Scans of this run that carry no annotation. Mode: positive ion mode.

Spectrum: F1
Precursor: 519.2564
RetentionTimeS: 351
peakList:
  160.0426: 1000
  519.2578: 904
  161.0462: 543
  195.0598: 81
  104.9463: 67
  516.4175: 53
  499.4008: 37
  134.9673: 35
  481.3836: 34
  128.9133: 29
  498.4086: 27
  178.0743: 27
  107.9262: 25
  162.0491: 25
  160.9855: 24
  123.0012: 24
  365.1721: 23
  120.9481: 22

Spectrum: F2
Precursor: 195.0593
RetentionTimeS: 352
peakList:
  138.0290: 1000
  195.0593: 275
  110.0285: 236
  123.0025: 143
  83.0117: 64
  139.0320: 59
  108.9965: 45

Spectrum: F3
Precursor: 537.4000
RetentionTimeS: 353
peakList:
  537.3986: 1000
  195.0595: 134
  497.2678: 80
  535.3790: 56
  184.8611: 54
  307.0924: 46
  535.3183: 46
  120.9479: 44
  163.0057: 34
  498.2730: 32

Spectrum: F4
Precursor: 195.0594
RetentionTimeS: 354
peakList:
  138.0291: 1000
  195.0599: 252
  110.0288: 233
  123.0028: 125
  83.0115: 65
  139.0319: 64
  108.9969: 39

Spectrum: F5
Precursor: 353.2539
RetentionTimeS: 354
peakList:
  104.9482: 1000
  307.2478: 302
  186.9674: 290
  72.0302: 160
  308.2529: 156
  195.0581: 128
  95.0400: 94
  163.0058: 94
  81.0210: 84
  190.9962: 69
  135.0818: 44

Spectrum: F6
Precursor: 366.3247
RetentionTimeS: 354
peakList:
  307.2473: 1000
  308.2501: 188
  366.3249: 165
  95.0402: 83
  109.0585: 48
  67.0010: 31
  97.0566: 24
  93.0230: 20
  81.0215: 20

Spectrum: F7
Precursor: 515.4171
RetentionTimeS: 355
peakList:
  160.0419: 1000
  104.9482: 137
  186.9640: 104
  161.0455: 75
  268.9794: 59
  353.2521: 55
  177.0719: 55
  195.0629: 43
  128.9143: 40
  184.8596: 31
  513.1990: 30
  134.9643: 27
  256.2446: 24
  513.4016: 23
  187.0287: 23
  163.0055: 21

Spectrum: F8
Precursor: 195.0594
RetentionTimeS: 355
peakList:
  138.0290: 1000
  195.0594: 275
  110.0288: 229
  123.0029: 143
  83.0115: 60
  139.0317: 56
  108.9975: 30

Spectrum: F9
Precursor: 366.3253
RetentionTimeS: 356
peakList:
  307.2470: 1000
  366.3248: 141
  308.2508: 123
  81.0202: 81
  309.2560: 51
  95.0388: 49
  109.0605: 40
  135.0805: 37
  107.0430: 25
  120.9464: 20

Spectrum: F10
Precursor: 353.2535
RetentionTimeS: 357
peakList:
  104.9488: 1000
  195.0600: 426
  307.2461: 289
  186.9668: 284
  90.0444: 232
  109.0582: 110
  72.0275: 88
  160.9877: 76
  308.2562: 71
  163.0067: 70
  81.0225: 68
  351.1643: 64
  95.0381: 44

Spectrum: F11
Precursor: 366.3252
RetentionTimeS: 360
peakList:
  307.2460: 1000
  308.2505: 207
  95.0400: 96
  120.9456: 93
  366.3269: 91
  81.0194: 71
  134.9659: 55
  137.0945: 49
  69.0174: 34
  80.8984: 30
  364.2662: 29
  93.0235: 28
  237.0894: 27

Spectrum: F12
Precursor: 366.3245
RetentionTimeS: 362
peakList:
  307.2459: 1000
  308.2496: 243
  366.3255: 193
  95.0395: 99
  160.9844: 74
  120.9454: 66
  124.0784: 61
  91.0078: 55
  95.9988: 54
  135.0782: 53
  81.0212: 52
  98.0524: 50
  181.0558: 48
  309.1137: 48
  134.9663: 47
  195.0572: 47
  184.8587: 45

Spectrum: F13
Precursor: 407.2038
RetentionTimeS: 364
peakList:
  325.1965: 1000
  326.2015: 203
  160.9840: 194
  184.8596: 160
  104.9489: 125
  195.0569: 92
  228.9623: 67
  162.9680: 64
  405.2123: 60
  267.1045: 59
  244.9306: 52
  186.9706: 51

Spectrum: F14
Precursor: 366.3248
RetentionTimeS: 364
peakList:
  307.2459: 1000
  308.2499: 293
  120.9467: 129
  109.0561: 112
  366.3243: 97
  81.0205: 88
  308.2861: 79
  205.0569: 64
  309.2523: 54
  191.0470: 50

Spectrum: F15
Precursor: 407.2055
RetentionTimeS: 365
peakList:
  325.1958: 1000
  326.2003: 174
  160.9868: 139
  104.9486: 132
  184.8577: 119
  120.0387: 71
  193.0515: 39
  195.0590: 39
  327.2014: 38
  120.9492: 36
  80.8993: 35
  235.1414: 35

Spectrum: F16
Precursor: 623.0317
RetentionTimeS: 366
peakList:
  623.0311: 1000
  540.0033: 844
  477.9810: 309
  558.0146: 261
  455.9789: 193
  393.9595: 182
  475.9913: 160
  325.1942: 142
  322.1651: 124
  368.1737: 115
  541.0092: 106
  304.1517: 103
  350.1627: 101
  218.0575: 92
  415.9620: 81
  351.9491: 78
  413.9701: 74
  621.3714: 68

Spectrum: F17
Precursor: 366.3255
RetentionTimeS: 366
peakList:
  307.2477: 1000
  184.8594: 170
  308.2476: 162
  120.9471: 135
  81.0184: 102
  308.2795: 87
  195.0577: 78
  366.3218: 72
  147.0781: 59
  95.0373: 58

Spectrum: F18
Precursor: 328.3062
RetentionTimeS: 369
peakList:
  283.2448: 1000
  284.2473: 221
  90.0445: 110
  328.3043: 105
  72.0284: 100
  184.8592: 99
  104.9472: 27
  91.0095: 23
  240.2440: 20

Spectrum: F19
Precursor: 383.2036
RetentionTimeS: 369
peakList:
  301.1935: 1000
  195.0599: 259
  302.1967: 147
  134.9643: 87
  184.8561: 77
  218.0576: 74
  138.0286: 74
  381.2761: 66
  104.9480: 54
  321.2410: 45
  381.1656: 42

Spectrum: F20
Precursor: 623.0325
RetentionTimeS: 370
peakList:
  623.0334: 1000
  540.0016: 860
  477.9831: 298
  558.0105: 219
  475.9870: 168
  393.9597: 144
  455.9822: 136
  413.9707: 123
  415.9653: 118
  541.0055: 82
  621.4293: 71
  331.9398: 69
  333.9315: 69
  195.0587: 52
  351.9482: 50
  291.9166: 46
  391.9624: 42
  602.0143: 42

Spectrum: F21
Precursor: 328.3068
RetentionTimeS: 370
peakList:
  283.2446: 1000
  284.2481: 213
  72.0287: 134
  328.3073: 129
  90.0446: 116
  184.8599: 73
  310.2983: 31
  285.2533: 29
  95.0386: 24
  91.0078: 22

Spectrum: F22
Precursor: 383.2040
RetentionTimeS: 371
peakList:
  301.1940: 1000
  195.0584: 242
  302.1982: 219
  184.8591: 179
  134.9680: 71
  183.0361: 57
  128.9137: 56
  381.2580: 53
  104.9487: 52
  321.2419: 50
  381.1808: 48

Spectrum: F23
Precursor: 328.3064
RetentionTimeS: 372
peakList:
  283.2451: 1000
  284.2482: 216
  72.0289: 155
  328.3069: 127
  90.0445: 120
  184.8585: 103
  285.2496: 28
  160.9871: 21
  70.0127: 21
  185.8600: 20

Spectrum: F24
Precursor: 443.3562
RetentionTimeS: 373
peakList:
  160.0418: 1000
  161.0451: 143
  184.8586: 108
  359.2128: 63
  177.0711: 41
  195.0599: 40
  132.0430: 39
  183.0379: 32
  133.0272: 24
  95.0388: 23
  186.0825: 23
  107.9225: 22

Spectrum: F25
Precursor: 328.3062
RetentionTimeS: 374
peakList:
  283.2448: 1000
  284.2469: 230
  72.0287: 139
  328.3071: 126
  90.0436: 109
  184.8589: 108
  185.8591: 35
  95.0377: 30
  285.2490: 29
  104.9499: 29
  162.9653: 21
  134.9643: 21

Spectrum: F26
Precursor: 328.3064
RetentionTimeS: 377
peakList:
  283.2439: 1000
  284.2477: 241
  184.8603: 168
  90.0436: 123
  72.0287: 109
  328.3034: 79
  310.2959: 36
  104.9481: 32
  95.0430: 27
  188.0395: 25
  81.0205: 24

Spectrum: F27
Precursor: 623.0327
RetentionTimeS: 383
peakList:
  623.0334: 1000
  540.0013: 916
  580.4371: 537
  477.9792: 417
  558.0140: 296
  475.9896: 190
  393.9561: 168
  455.9862: 167
  581.4365: 161
  415.9604: 138
  413.9627: 90
  621.4421: 89
  195.0575: 88
  621.3994: 88
  184.8577: 81
  333.9362: 72
  353.9442: 68
  541.0069: 62

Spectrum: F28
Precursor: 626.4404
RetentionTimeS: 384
peakList:
  626.4427: 1000
  580.4346: 908
  581.4385: 369
  623.0300: 251
  624.0367: 75
  582.4437: 72
  184.8585: 68
  370.1915: 54
  352.1835: 49
  308.1801: 48
  195.0575: 44
  541.0124: 35
  368.1794: 30
  477.9899: 29
  134.0228: 28
  237.2000: 25
  134.9640: 24
  562.4218: 24

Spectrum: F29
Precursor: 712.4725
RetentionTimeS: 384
peakList:
  712.4706: 1000
  670.4094: 158
  629.3821: 116
  184.8583: 114
  668.4796: 66
  195.0581: 55
  709.4712: 46
  630.3804: 43
  134.9668: 38
  440.2162: 36
  669.4780: 31
  709.3215: 31
  519.2620: 30
  655.3999: 29
  571.2361: 28
  346.7737: 27
  412.2138: 27
  394.2029: 27

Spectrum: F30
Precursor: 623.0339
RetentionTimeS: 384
peakList:
  580.4353: 1000
  623.0298: 606
  540.0024: 455
  581.4386: 302
  558.0151: 146
  477.9843: 127
  475.9831: 108
  393.9617: 99
  541.0002: 86
  184.8590: 77
  455.9771: 76
  351.9482: 63
  415.9582: 63
  308.1809: 58
  413.9692: 40
  352.1786: 38
  495.9893: 38
  457.9795: 37

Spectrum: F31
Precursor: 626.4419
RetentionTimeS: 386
peakList:
  580.4340: 1000
  626.4416: 852
  581.4333: 407
  623.0306: 226
  582.4403: 70
  624.0300: 63
  308.1806: 55
  326.1982: 52
  184.8601: 45
  204.0352: 40
  350.1628: 37
  352.1761: 35
  134.9661: 31
  218.0534: 28
  160.0427: 28
  195.0560: 26
  185.8600: 24
  562.4226: 22

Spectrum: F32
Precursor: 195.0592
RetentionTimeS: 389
peakList:
  138.0289: 1000
  195.0589: 279
  110.0284: 216
  123.0024: 118
  83.0117: 73
  139.0315: 54
  108.9962: 35

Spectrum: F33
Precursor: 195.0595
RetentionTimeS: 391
peakList:
  138.0289: 1000
  195.0596: 260
  110.0287: 236
  123.0029: 123
  83.0117: 63
  139.0319: 55
  108.9972: 33

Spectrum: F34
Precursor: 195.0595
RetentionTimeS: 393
peakList:
  138.0289: 1000
  195.0590: 295
  110.0288: 228
  123.0028: 138
  139.0314: 65
  83.0117: 56
  108.9968: 28

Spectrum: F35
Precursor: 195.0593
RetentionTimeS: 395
peakList:
  138.0290: 1000
  195.0594: 268
  110.0286: 246
  123.0030: 145
  83.0116: 69
  139.0317: 59
  108.9966: 28

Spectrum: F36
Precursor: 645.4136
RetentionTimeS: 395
peakList:
  645.4147: 1000
  642.4231: 15
  642.9283: 14
  643.4661: 10
  184.8610: 8
  195.0621: 8
  643.4314: 8
  507.3519: 5

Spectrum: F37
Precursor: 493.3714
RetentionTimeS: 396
peakList:
  493.3707: 1000
  195.0604: 249
  329.2329: 144
  184.8593: 87
  160.0406: 77
  196.0618: 48

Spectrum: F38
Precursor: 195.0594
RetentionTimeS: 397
peakList:
  138.0290: 1000
  195.0594: 320
  110.0287: 249
  123.0029: 122
  139.0313: 63
  83.0120: 57
  108.9973: 38

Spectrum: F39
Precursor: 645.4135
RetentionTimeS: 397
peakList:
  645.4149: 1000
  642.4214: 150
  642.9271: 102
  643.4323: 49
  195.0583: 40
  184.8576: 31
  643.3898: 27
  586.4127: 22
  365.1586: 18
  589.4539: 18

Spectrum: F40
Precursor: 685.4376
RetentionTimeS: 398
peakList:
  685.4387: 1000
  519.2598: 53
  195.0595: 46
  520.2668: 29
  683.4954: 24
  683.4139: 18
  683.2819: 17
  337.0929: 17
  283.0746: 15
  682.4789: 15

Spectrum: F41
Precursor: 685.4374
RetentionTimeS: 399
peakList:
  685.4383: 1000
  519.2582: 50
  520.2570: 32
  195.0570: 31
  341.1897: 26
  346.7730: 17
  379.2738: 17
  181.0504: 15

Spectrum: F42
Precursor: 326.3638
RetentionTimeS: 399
peakList:
  326.3637: 1000
  184.8586: 241
  283.2440: 227
  186.1914: 194
  160.9867: 41
  184.1743: 29
  185.8607: 28
  104.9461: 25
  90.0447: 24
  267.1204: 22
  187.1998: 21
  284.2481: 18

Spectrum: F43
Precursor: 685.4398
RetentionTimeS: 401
peakList:
  685.4377: 1000
  519.2540: 67
  341.1942: 42
  184.8578: 37
  682.4877: 26
  520.2571: 23
  342.1977: 21
  683.4702: 20
  331.1444: 20
  189.0242: 17
  104.9480: 16

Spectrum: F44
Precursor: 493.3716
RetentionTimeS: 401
peakList:
  493.3725: 1000
  184.8584: 269
  195.0601: 177
  413.2572: 155
  185.8617: 73
  301.1263: 69
  329.2195: 63
  162.9634: 59
  244.9301: 58
  120.9467: 56
  429.3333: 50

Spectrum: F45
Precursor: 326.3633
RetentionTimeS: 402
peakList:
  326.3636: 1000
  184.8586: 342
  186.1922: 305
  283.2447: 133
  160.9830: 65
  187.1950: 37
  184.1780: 35
  72.0322: 28
  202.8701: 23

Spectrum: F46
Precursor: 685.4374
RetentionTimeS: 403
peakList:
  685.4376: 1000
  519.2625: 42
  184.8577: 34
  683.4433: 22
  195.0609: 22
  683.5034: 20
  600.4288: 18
  341.1937: 17
  446.7048: 14
  623.4218: 14
  683.3845: 14
  607.4011: 14
  346.7737: 13
  134.9632: 13
  622.4146: 12
  353.1880: 12

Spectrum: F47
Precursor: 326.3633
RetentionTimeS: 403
peakList:
  326.3621: 1000
  184.8594: 286
  186.1916: 268
  283.2408: 143
  187.1957: 74
  160.9855: 45
  185.8598: 44
  184.1768: 36
  104.9491: 32
  324.3165: 31
  80.8994: 28
  202.8827: 25
  284.2509: 24
  162.9637: 20

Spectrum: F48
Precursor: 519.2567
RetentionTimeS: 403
peakList:
  519.2590: 1000
  361.1822: 142
  176.0418: 84
  184.8574: 65
  417.2531: 41
  517.3893: 38
  517.3323: 38
  473.3091: 37
  160.9864: 35
  175.0579: 31
  337.0928: 28
  195.0750: 27
  517.4329: 27
  194.0754: 25
  473.3531: 25
  177.0410: 21
  120.9486: 21

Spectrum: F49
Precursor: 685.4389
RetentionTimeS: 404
peakList:
  685.4391: 1000
  184.8590: 53
  600.4371: 35
  622.4095: 34
  519.2579: 25
  683.4297: 23
  346.7821: 22
  520.2623: 20
  210.1217: 18
  339.1423: 16
  90.0424: 16
  293.1152: 15
  383.1959: 15
  683.5457: 14
  181.0538: 14

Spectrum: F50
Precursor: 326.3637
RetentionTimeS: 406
peakList:
  326.3625: 1000
  184.8587: 487
  186.1930: 288
  283.2433: 121
  324.3119: 65
  187.1949: 57
  185.8585: 49
  284.2440: 40
  90.0450: 34
  104.9481: 27
  160.9866: 24
  85.0595: 24

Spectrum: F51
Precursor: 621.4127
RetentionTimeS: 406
peakList:
  621.4125: 1000
  540.0058: 98
  477.9815: 45
  558.0180: 41
  619.4158: 23
  475.9865: 22
  184.8586: 19
  393.9611: 17
  413.9655: 17
  618.4684: 17
  195.0600: 14
  353.9382: 12
  415.9666: 12
  395.9583: 12
  293.1341: 11
  331.9319: 11
  284.7973: 10
  287.9341: 10

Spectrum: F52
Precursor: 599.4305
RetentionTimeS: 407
peakList:
  293.1342: 1000
  519.2566: 512
  311.1456: 350
  265.1378: 331
  265.1016: 301
  145.0651: 265
  184.8605: 229
  266.1416: 176
  294.1374: 168
  147.0452: 151
  195.0570: 142
  239.2172: 133
  237.1014: 130
  312.1476: 130
  520.2559: 130
  199.0469: 115
  147.0086: 114
  251.0855: 109

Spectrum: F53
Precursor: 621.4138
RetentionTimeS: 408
peakList:
  621.4130: 1000
  540.0053: 57
  477.9849: 18
  184.8579: 15
  393.9578: 14
  455.9789: 13
  195.0560: 11
  475.9858: 11
  619.4321: 10
  558.0195: 9
  413.9650: 9
  541.0070: 9
  329.9362: 7
  134.9663: 7
  331.9400: 6
  346.7704: 6
  415.9610: 6
  237.0939: 6

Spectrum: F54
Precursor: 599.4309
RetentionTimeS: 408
peakList:
  293.1352: 1000
  519.2577: 560
  265.1377: 560
  311.1491: 378
  265.1005: 330
  145.0648: 230
  294.1382: 229
  520.2590: 189
  161.0268: 188
  312.1469: 187
  283.1501: 166
  237.1048: 150
  275.1258: 136
  599.4381: 120
  184.8582: 112
  266.1058: 98
  173.0631: 97
  549.3874: 90

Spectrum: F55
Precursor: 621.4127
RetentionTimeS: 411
peakList:
  621.4134: 1000
  540.0027: 240
  477.9806: 122
  558.0125: 100
  184.8604: 73
  619.4324: 63
  475.9872: 48
  415.9532: 43
  618.2875: 33
  618.4571: 33
  284.7990: 31
  541.0015: 27
  245.9110: 26
  331.9420: 25
  618.4211: 25
  619.1998: 25
  413.9697: 25
  367.1392: 25

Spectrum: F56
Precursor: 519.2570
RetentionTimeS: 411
peakList:
  519.2573: 1000
  184.8594: 72
  195.0581: 46
  517.3767: 42
  134.9672: 30
  186.9692: 25
  193.0691: 23
  137.0214: 22
  104.9476: 20

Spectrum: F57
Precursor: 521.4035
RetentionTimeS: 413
peakList:
  521.4024: 1000
  519.2563: 454
  184.8596: 35
  104.9465: 20
  195.0559: 13
  160.9835: 11
  179.0419: 9

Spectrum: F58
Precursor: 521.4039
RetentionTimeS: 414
peakList:
  521.4040: 1000
  519.2568: 235
  184.8565: 14
  519.3860: 7
  195.0601: 6
  186.9663: 5

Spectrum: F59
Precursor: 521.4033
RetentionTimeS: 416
peakList:
  519.2572: 1000
  521.4050: 705
  184.8588: 100
  195.0606: 25
  134.9649: 23
  346.7729: 22
  357.2625: 21
  296.8911: 21
  519.3922: 20

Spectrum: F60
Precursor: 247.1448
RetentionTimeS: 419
peakList:
  124.0476: 1000
  148.0526: 339
  184.8600: 247
  165.0794: 121
  107.9233: 117
  125.0513: 78
  107.0170: 68
  104.9461: 65
  147.0561: 51

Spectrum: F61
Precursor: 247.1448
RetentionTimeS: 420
peakList:
  124.0468: 1000
  148.0504: 267
  184.8564: 210
  165.0817: 100
  125.0519: 94
  107.9230: 76
  104.9477: 61
  145.0387: 61
  123.0398: 57
  83.0128: 56

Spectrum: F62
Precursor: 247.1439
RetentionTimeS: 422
peakList:
  124.0471: 1000
  148.0511: 208
  184.8585: 147
  107.0160: 89
  80.8977: 71
  125.0529: 71
  149.0506: 56
  107.9240: 46

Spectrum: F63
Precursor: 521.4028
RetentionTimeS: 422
peakList:
  519.2563: 1000
  521.4012: 527
  184.8590: 114
  134.9638: 30

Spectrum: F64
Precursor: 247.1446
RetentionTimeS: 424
peakList:
  124.0473: 1000
  148.0509: 258
  184.8581: 121
  104.9476: 116
  125.0511: 111
  107.0147: 80
  166.9772: 65
  162.9633: 58
  165.0804: 57
  107.9237: 55
  83.0125: 46

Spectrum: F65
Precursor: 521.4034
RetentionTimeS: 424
peakList:
  519.2568: 1000
  521.4025: 322
  184.8590: 177
  134.9620: 33
  104.9487: 32
  195.0620: 31
  185.8580: 28
  346.7755: 26
  266.8684: 26
  296.8821: 23
  431.2271: 20

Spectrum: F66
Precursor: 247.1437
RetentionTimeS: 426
peakList:
  124.0466: 1000
  148.0527: 209
  125.0486: 124
  165.0788: 105
  184.8608: 90
  185.8610: 74
  104.9481: 64
  162.9630: 61
  83.0122: 59
  107.0199: 55
  163.9688: 41
  65.9804: 38
  162.8705: 37

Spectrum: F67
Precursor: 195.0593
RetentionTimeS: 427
peakList:
  138.0289: 1000
  195.0589: 250
  110.0286: 246
  123.0031: 146
  139.0314: 69
  83.0112: 60
  108.9973: 36

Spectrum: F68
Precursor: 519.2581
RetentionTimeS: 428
peakList:
  519.2581: 1000
  184.8575: 165
  517.3666: 44
  104.9491: 31
  195.0585: 24
  132.9471: 23
  160.9863: 21
  249.0933: 20
  517.3055: 19
  189.0214: 19

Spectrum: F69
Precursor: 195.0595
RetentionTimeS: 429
peakList:
  138.0290: 1000
  195.0596: 269
  110.0285: 267
  123.0025: 161
  139.0315: 75
  83.0112: 61
  108.9966: 51

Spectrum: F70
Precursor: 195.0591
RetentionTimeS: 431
peakList:
  138.0288: 1000
  195.0591: 273
  110.0285: 227
  123.0027: 108
  139.0313: 77
  83.0119: 58
  108.9970: 31

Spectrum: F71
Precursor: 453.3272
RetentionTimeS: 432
peakList:
  453.3273: 1000
  184.8601: 140
  188.0159: 112
  104.9477: 78
  186.9642: 51
  451.2268: 38
  226.8509: 37
  395.1922: 34
  134.9617: 33
  195.0674: 32
  233.0896: 27

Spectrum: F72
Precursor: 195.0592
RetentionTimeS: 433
peakList:
  138.0289: 1000
  195.0587: 311
  110.0286: 201
  123.0033: 121
  83.0107: 64
  139.0313: 64
  108.9961: 41

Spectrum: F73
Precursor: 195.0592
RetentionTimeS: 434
peakList:
  138.0290: 1000
  195.0592: 273
  110.0285: 211
  123.0024: 132
  139.0313: 66
  83.0116: 53
  108.9960: 22

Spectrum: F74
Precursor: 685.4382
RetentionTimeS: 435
peakList:
  685.4377: 1000
  519.2577: 43
  520.2521: 10
  184.8592: 9
  104.9482: 8
  683.4206: 8
  346.7806: 8
  549.4336: 7
  134.9676: 6
  123.0015: 6
  266.8726: 6
  644.4877: 6
  682.4619: 6
  284.7943: 6
  683.5167: 5
  459.4142: 5
  521.2681: 5
  209.0539: 5

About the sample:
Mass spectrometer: impact HD
Sample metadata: time: day 1; material: ground coffee culture extract; run type: medium control; extract: 50% methanol in water
Title: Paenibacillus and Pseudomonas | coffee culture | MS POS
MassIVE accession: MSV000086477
